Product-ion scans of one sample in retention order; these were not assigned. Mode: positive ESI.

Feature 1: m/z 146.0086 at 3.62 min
mz|height
138.9404|994
137.9279|490
136.9222|493
135.9314|520
135.9117|422
134.9195|1220
125.0136|3635
123.9029|546
118.9490|414
118.9241|414
118.0678|264
117.9060|493
116.8966|237
116.0057|746
115.9762|501
113.0215|512
108.9599|452
105.9332|531
104.0136|8594
99.0005|765
95.9983|3699
95.0838|750
95.0086|10000
90.9446|1691
89.9791|640
88.9676|490
88.9381|527
87.9925|1567
87.9080|486
86.9920|6021
86.0040|3076
76.9980|866
72.9397|486
71.9313|467

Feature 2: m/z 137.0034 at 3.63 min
mz|height
125.0124|790
120.9444|268
118.9934|410
116.0075|2004
112.9954|280
109.9618|319
108.9947|356
107.0185|394
104.9991|424
104.1233|227
104.0145|5986
102.9513|493
101.9489|396
100.9833|297
96.9996|872
95.9993|5586
95.0093|10000
92.9846|350
89.9973|202
88.0455|328
87.9997|453
87.9254|247
86.9927|7466
86.9563|301
86.0033|2346
85.0933|511
79.0165|414
77.9880|2705
77.9639|225
76.9962|330
70.9958|555

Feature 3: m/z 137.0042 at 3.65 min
mz|height
125.0114|979
120.9652|317
120.0387|242
118.9439|388
116.0043|971
108.0104|338
105.0010|278
104.0146|3733
100.9943|285
99.0064|279
97.0053|333
95.9985|9268
95.8636|351
95.0102|10000
87.9947|1298
86.9929|8149
86.0035|3167
78.9862|226
78.0469|357
77.9878|4490
76.9947|580
74.9646|290
74.0086|472
72.9845|205

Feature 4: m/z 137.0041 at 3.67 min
mz|height
134.0198|278
124.9579|204
121.9410|326
120.9577|366
116.0026|513
113.0236|282
108.9568|224
107.9984|232
104.0145|8560
97.9418|208
97.0057|762
95.9985|6631
95.9243|383
95.1265|253
95.0376|342
95.0092|8418
94.9355|204
92.0188|243
87.9781|327
87.9283|345
87.1173|256
87.0612|292
86.9930|10000
86.0022|4121
77.9875|2742
76.9978|964
74.0114|344
71.0068|310

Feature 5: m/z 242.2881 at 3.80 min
mz|height
242.2845|10000
184.9834|2251
181.9969|486
176.9349|457
163.9619|703
152.9873|511
141.0033|432
140.0040|1577
121.9955|1730
110.0953|836
108.9438|678
84.9554|442
77.0615|413

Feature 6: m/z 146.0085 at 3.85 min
mz|height
137.9317|1426
134.9235|1105
123.9909|1301
116.9123|775
113.9623|802
108.9504|722
106.9225|1069
104.0143|3530
96.0002|6211
95.0098|10000
94.0053|2032
90.9472|2727
89.9334|927
87.9980|3101
87.9067|1310
86.9930|5000
86.0041|5703
77.9881|1274
76.9844|1158

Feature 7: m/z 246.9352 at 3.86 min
mz|height
239.0527|443
204.9411|850
189.9126|2510
189.2451|337
188.9330|299
187.9307|506
187.0021|1670
186.9299|10000
177.0157|278
172.9102|582
171.9030|6367
170.9016|443
169.9187|415
168.9907|653
168.9182|2136
159.0069|3013
153.8943|2075
152.8872|380
148.0904|337
147.0687|331
144.9324|544
143.9791|949
143.0142|764
140.9984|402
138.8653|319
126.9236|779
125.9725|767
125.0297|268
124.0854|390
109.9130|352
108.9036|461
92.8996|334
90.9040|1481
87.9046|435

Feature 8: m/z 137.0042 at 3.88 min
mz|height
125.0091|437
116.9951|328
116.0049|2335
106.0111|567
105.9277|271
105.0040|611
104.0135|3977
97.0976|427
97.0037|1321
95.9992|10000
95.8614|271
95.0101|9668
87.9928|833
87.9275|263
86.9928|8149
86.0022|1186
85.9512|591
80.0122|533
77.9875|2664
76.9941|497

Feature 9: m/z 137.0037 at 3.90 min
mz|height
125.0116|1099
124.1232|310
120.1144|559
118.9455|636
116.0070|969
110.9570|513
109.9951|839
105.0135|569
104.0158|7642
102.9526|1578
99.0423|320
99.0038|772
97.0011|1238
96.0785|719
95.9988|8613
95.9730|616
95.8833|370
95.0092|7759
87.9930|662
87.9267|699
87.0973|483
86.9931|10000
86.0031|2421
79.0176|1069
77.9862|3105

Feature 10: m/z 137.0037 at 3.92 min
mz|height
125.0116|404
120.9621|1091
118.9501|431
116.0071|599
105.0083|957
104.0147|6357
100.9355|413
99.0102|942
98.0157|579
97.0055|1758
95.9999|9487
95.0096|9351
91.0065|448
87.9922|495
87.9261|404
86.9932|10000
86.9701|535
86.1159|556
86.0028|2040
80.0138|588
79.0194|317
77.9901|1583
71.0083|667

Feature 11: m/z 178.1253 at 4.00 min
mz|height
178.1222|1646
159.0040|495
148.0075|401
143.0061|290
134.9783|306
130.0086|244
119.0488|569
117.0066|560
107.9989|447
106.0120|439
105.0087|958
104.0149|1589
100.9349|522
98.0044|547
97.0066|2168
96.8952|428
96.0134|690
95.0095|441
91.0551|10000
88.0017|885
86.9993|1134
85.9982|823
79.9811|576
78.9941|376

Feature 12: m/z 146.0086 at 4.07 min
mz|height
116.9123|1317
104.0138|5830
102.9559|1921
99.9485|1248
95.9983|4119
95.0535|743
95.0085|10000
92.0182|1050
90.9466|2178
86.9923|7822
86.9085|961
85.9992|3604
78.0128|1307
77.9859|2050

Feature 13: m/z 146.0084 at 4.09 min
mz|height
134.9194|872
118.9034|1317
116.0075|2030
104.0131|3674
99.9443|663
95.9962|3716
95.0089|10000
94.9878|1225
90.9471|654
90.9118|721
87.9917|1930
87.9273|1049
86.9934|3860
86.0520|2416
86.0007|612
77.9876|1174

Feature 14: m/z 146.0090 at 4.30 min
mz|height
134.9200|4678
117.9286|4585
115.9841|3433
95.9953|10000
88.9569|6313
86.0053|3687
72.9329|4170
71.9405|2627

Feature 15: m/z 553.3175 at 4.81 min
mz|height
476.3002|945
475.2979|3616
420.2244|583
419.2357|6313
381.1768|230
364.1718|1168
363.1740|10000
363.1150|245
355.0737|449
308.1078|215
307.1116|4856
285.0101|309
253.7762|217
252.0526|659
251.0476|8726
225.0422|221
223.0654|454
184.8280|248
175.0136|396
147.1117|486
79.0110|225

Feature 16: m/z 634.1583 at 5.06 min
mz|height
634.1573|10000
630.7484|84
624.4716|71
619.4068|55
606.2551|52
587.7356|57
582.1412|58
525.7344|65
486.6878|71
479.8882|72
468.5346|110
432.0848|60
426.1726|128
377.1089|52
375.0637|59
374.0999|98
368.8621|97
367.6897|85
358.0724|152
357.1562|66
357.0676|82
329.7463|93
327.9885|65
302.0659|57
301.0624|83
287.9982|73
271.2430|55
237.1209|93
227.0443|176
225.0602|71
221.0811|115
217.0360|55
214.0526|68
168.0500|72
153.1264|53
75.0420|76

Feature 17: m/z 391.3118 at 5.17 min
mz|height
391.3069|10000
261.1525|65
257.9389|143
237.9297|78
193.2013|91
174.9026|85
173.1123|152
172.0116|97
170.9594|104
149.0217|107
148.9877|79
147.0875|175
141.0036|117
135.0803|96
122.9396|111
117.0737|83
111.0633|159
107.0507|64
103.0571|116
95.0157|219
88.0176|74
80.0219|172
79.0201|1019
77.0040|99
75.0254|141

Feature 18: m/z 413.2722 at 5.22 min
mz|height
413.2697|10000
410.0308|479
301.1439|5049
298.8102|564
287.0367|580
282.2837|491
281.1417|816
223.7610|1981
218.9220|548
218.1095|776
199.0537|698
189.8920|698
171.0063|333
167.8663|353
161.0773|605
154.9439|418
152.9531|520
149.0273|260
130.0723|390
119.0881|609
107.0862|1445
95.0520|414

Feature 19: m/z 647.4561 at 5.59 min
mz|height
647.4527|10000
620.0428|73
608.9694|84
600.5562|97
589.1605|65
588.7206|81
536.3279|484
535.3257|1042
535.2847|145
517.3132|129
507.3091|62
455.9828|113
443.7777|70
424.1826|104
423.2002|197
364.9868|76
349.1621|112
305.1832|64
299.0551|91
274.8854|90
263.1641|88
261.0729|79
253.0315|120
226.9548|81
225.0401|67
210.9638|104
190.8972|65
175.0364|75
153.1259|75
146.0860|105
130.1590|112
123.0444|76
95.0563|126
90.9777|66
90.9623|71
81.0688|62

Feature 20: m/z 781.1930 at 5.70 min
mz|height
781.1913|10000
779.6180|117
777.5195|88
767.3504|154
748.4161|111
693.0480|117
517.0189|93
433.0961|119
431.1049|126
374.0979|216
363.0132|106
362.0207|116
359.0232|134
357.2910|85
302.0354|94
301.0595|300
301.0249|119
299.0805|180
299.0571|204
288.0226|130
287.0579|155
287.0125|178
285.0135|143
268.9724|98
243.9308|86
225.0603|269
225.0287|111
223.0616|117
208.8761|97
157.0030|141
150.0464|90
133.1101|97
107.9702|144
92.0593|91
91.0583|108
73.0466|161

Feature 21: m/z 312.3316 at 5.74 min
mz|height
312.3291|10000
227.1361|631
223.0970|820
197.0763|566
196.9790|540
140.9831|416
114.9823|1041
109.1030|924
107.9656|2030
103.9494|1236
81.0644|429

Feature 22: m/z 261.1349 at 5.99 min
mz|height
256.8941|5096
237.9976|3444
233.9044|2922
228.8922|3633
220.8617|5010
220.1313|2360
219.1125|2463
206.1188|2046
194.0143|10000
189.0081|7766
180.9918|2192
179.1081|2756
178.1227|5492
176.0081|3111
174.9714|2276
172.9955|2902
170.9949|8684
165.0947|2882
162.9794|3006
159.0989|2026
155.9535|2339
152.9866|2922
146.0716|7832
143.9575|2234
140.9219|6137
133.9782|2859
133.0645|6389
132.0571|3737
122.9434|3069
115.9662|2568
105.0720|2548
103.0559|3800
93.9547|3717
91.0558|3527
79.0203|3946
77.0364|2756

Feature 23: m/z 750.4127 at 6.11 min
mz|height
750.4122|242
712.3903|334
711.3882|3152
710.3842|4167
709.3839|10000
709.2729|202
695.3671|671
694.3553|636
693.3484|1700
653.3085|230
487.1865|240
387.2044|302
333.0645|557
331.1457|276
147.1184|234

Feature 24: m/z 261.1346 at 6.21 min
mz|height
261.1327|10000
256.8904|654
251.9054|388
247.1608|352
220.1369|469
210.8866|929
203.1131|332
202.9526|335
200.9498|864
200.0714|329
180.9875|349
179.0104|490
178.9449|496
177.9646|672
175.9978|493
172.9570|750
170.9986|1040
170.2000|338
168.9615|394
162.9440|335
160.8394|323
155.9873|385
155.9196|374
155.0520|362
154.9477|711
152.9849|499
133.9886|648
123.0404|415
122.0656|499
121.0879|424
110.9570|400
107.9658|364
105.0309|586
104.9129|487
95.0465|463
92.9486|1288

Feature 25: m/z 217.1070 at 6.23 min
mz|height
217.1069|10000
194.9660|856
159.8862|710
156.9291|1129
156.0489|737
151.9390|837
118.9679|1036
112.9089|1952
107.0543|983
105.0722|1208
94.9025|2231
80.9365|784

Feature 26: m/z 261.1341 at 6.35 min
mz|height
261.1327|10000
246.1446|341
245.1530|366
233.8998|396
220.8611|767
220.1365|376
215.0822|306
214.9552|289
210.8862|665
206.1138|344
204.1132|304
204.0164|650
193.0686|506
180.9950|296
175.9991|279
172.9594|458
170.9948|827
166.9590|720
157.1006|299
155.9569|800
154.9432|548
152.9844|905
152.9496|777
149.1075|287
133.1040|854
133.0655|603
132.9396|376
132.0963|551
123.0441|276
122.9212|306
121.0642|648
116.9765|416
105.0669|1343
105.0448|600
95.0485|294
91.0584|336

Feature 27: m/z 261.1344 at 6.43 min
mz|height
261.1323|10000
256.8943|500
247.0273|284
238.8778|539
233.8778|448
228.8945|604
213.0269|255
210.8845|619
194.9645|344
194.0076|393
192.8750|325
189.0081|729
187.9403|169
175.8744|435
173.0596|380
172.9536|182
170.9935|2003
170.9656|539
161.0968|1293
156.9703|559
155.9540|341
152.9514|411
133.0642|377
132.9654|315
123.0360|388
116.9671|294
105.9576|276
105.0662|354
104.9125|489
103.0543|695
95.0459|421
79.0535|700

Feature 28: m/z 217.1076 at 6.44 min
mz|height
217.1053|10000
156.9180|773
150.9055|580
118.9713|2200
117.0719|549
104.0502|706
82.9414|690
80.9483|1389

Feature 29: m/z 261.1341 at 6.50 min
mz|height
261.1310|10000
251.9072|443
246.9066|782
244.0170|400
233.8966|314
228.0620|296
210.8871|489
194.0186|1113
192.9614|383
186.1293|601
180.9829|411
178.9813|406
175.9536|377
172.9582|385
170.9938|457
170.9626|322
164.0358|483
161.0978|291
158.9633|388
157.0626|365
154.9579|708
154.9017|475
147.9847|480
145.0638|440
133.0651|872
129.0310|363
128.0616|359
124.9638|388
116.9732|339
115.9668|690
105.0339|679
92.9479|489
90.9585|710
83.0734|426
79.0182|1108
74.9360|365

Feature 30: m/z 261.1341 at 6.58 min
mz|height
261.1302|10000
246.9062|384
238.8746|340
233.8956|275
228.9021|695
210.8831|500
203.0276|370
192.8809|500
189.0930|1216
189.0000|403
180.9919|527
180.9478|942
176.0893|283
172.9646|409
170.9953|823
167.0803|307
164.9479|324
157.0981|335
150.9291|497
149.0968|387
147.0852|401
145.0625|362
135.0885|442
133.9763|269
133.1039|522
123.9324|296
118.0716|373
115.9696|700
109.0537|494
105.9596|362
105.0685|607
104.9391|318
104.9117|560
90.9568|571
81.0289|332
74.9383|533

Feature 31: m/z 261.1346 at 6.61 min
mz|height
261.1335|10000
246.9144|450
245.1573|132
237.9986|395
230.8652|278
227.0572|211
220.8640|262
210.8796|232
204.1063|341
203.8910|378
202.9540|276
194.0099|406
192.8788|281
189.0908|244
180.9335|218
171.9975|357
170.9974|708
153.9861|499
141.0700|348
135.0594|248
133.1099|225
116.0500|248
115.0558|455
92.9479|506
91.0524|566
79.0215|520

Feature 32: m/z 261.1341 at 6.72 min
mz|height
261.1318|10000
256.8813|236
245.1562|175
243.8877|135
243.1068|338
233.9015|262
228.8911|588
210.8786|496
194.0138|553
192.9620|392
188.9994|475
185.0523|425
176.9359|409
176.0047|257
170.9987|1320
158.0791|366
154.9801|352
154.9565|406
145.0691|435
141.0690|368
134.9990|612
134.0562|319
133.0515|342
128.0554|187
124.9330|352
123.0453|274
121.9715|368
116.9858|364
116.9688|305
115.0525|364
107.0511|175
105.0456|404
92.9538|430
81.0728|404
74.9382|657

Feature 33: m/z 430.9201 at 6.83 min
mz|height
429.2771|386
415.2029|508
386.3795|723
363.1668|777
358.1396|425
296.0955|577
278.9901|552
267.1066|992
236.9974|748
226.9488|10000
224.9306|767
210.0925|538
202.8588|875
175.9612|547
162.9966|533
161.0203|1007
158.9663|6421
158.9393|988
133.0687|1075
121.0315|621
107.0872|469
90.9773|7495

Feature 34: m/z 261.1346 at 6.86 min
mz|height
261.1318|10000
248.8441|646
246.9041|498
245.1495|197
230.8705|594
229.0427|573
228.8910|314
222.0621|262
215.1150|456
214.9528|262
194.0115|552
191.1260|420
188.9913|296
179.1064|456
174.0784|404
170.9970|1074
164.0710|306
161.0978|617
133.1021|397
131.0524|581
123.0429|386
116.9762|368
105.0703|404
105.0211|386
92.9458|435

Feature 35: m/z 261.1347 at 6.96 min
mz|height
261.1322|10000
238.8785|221
230.8798|572
228.8972|353
193.9862|317
192.8804|262
189.1220|391
189.0895|311
176.9314|385
173.1001|380
172.9890|253
170.9960|226
169.9208|244
164.9424|224
164.0701|364
162.9865|259
161.0989|201
154.9699|233
153.0935|434
152.9474|246
144.1041|380
143.0605|322
133.0641|425
132.0611|271
116.9744|246
95.0456|465
91.0558|293

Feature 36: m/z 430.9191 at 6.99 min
mz|height
388.9583|1092
371.1580|398
365.0060|843
364.2076|427
362.2247|569
354.2083|687
313.1356|267
295.1502|377
295.0819|448
227.9526|900
227.0281|374
226.9998|374
226.9537|7900
222.9784|448
216.9230|441
201.9134|459
200.8617|316
184.9786|277
169.0385|405
168.9931|558
158.9649|10000
157.0003|480
142.9968|679
141.8875|313
134.9662|356
107.0873|939
90.9764|5322
90.9504|704
80.9520|523

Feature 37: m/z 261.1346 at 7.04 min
mz|height
261.1323|10000
256.8958|409
251.9161|523
245.1506|291
232.9978|291
230.8693|335
228.8899|207
228.0630|321
220.8669|226
220.1695|365
215.8883|332
200.9348|338
189.0108|223
176.0682|398
172.9906|343
170.9975|872
154.9480|359
152.9854|180
149.0786|534
146.0758|327
145.1044|335
145.0645|400
133.9726|270
133.0640|362
117.0660|490
105.0693|515
105.0263|357
91.0509|450
90.9775|327

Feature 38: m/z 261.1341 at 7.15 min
mz|height
245.1505|2114
233.9007|2037
232.0702|3046
230.8641|2114
220.1699|2037
204.1013|2475
194.0123|1637
192.9828|2151
188.9465|2933
179.1063|1714
178.9850|2552
170.9996|8284
166.9556|2437
164.9606|1827
163.1064|3809
161.0982|10000
154.9557|2151
152.9476|2856
148.0882|2933
146.0738|3028
133.1025|1371
122.0603|1542
121.0553|4493
74.9380|1276

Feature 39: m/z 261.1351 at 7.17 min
mz|height
261.1345|10000
246.0672|430
233.8971|223
220.8722|367
212.2279|277
204.1028|367
194.0091|303
190.9889|443
189.0908|953
189.0132|317
170.9918|597
164.0975|333
161.1019|627
152.9831|390
149.0573|767
147.0792|333
145.0637|360
136.0821|1104
132.0581|570
128.0494|287
123.0449|450
122.0570|590
119.0865|260
115.9665|383
109.0358|413
105.0346|317
102.9092|493
93.0682|407
92.9483|610

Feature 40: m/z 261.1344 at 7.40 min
mz|height
261.1344|10000
258.7312|295
230.8760|244
215.8921|187
206.1214|218
194.0081|480
189.1002|513
180.9864|345
170.9977|1233
164.1101|297
155.9595|286
150.9108|205
150.0470|392
149.9881|253
149.0645|399
148.9291|229
148.0730|354
147.0789|354
135.0066|308
133.0559|337
131.0858|486
126.9720|306
124.9361|447
123.1179|291
123.0484|244
122.0628|376
116.9760|317
110.9553|317
108.9773|247
95.0877|275
94.0434|260

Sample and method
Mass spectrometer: Maxis II HD Bruker q-TOF
Run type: standard
Dataset: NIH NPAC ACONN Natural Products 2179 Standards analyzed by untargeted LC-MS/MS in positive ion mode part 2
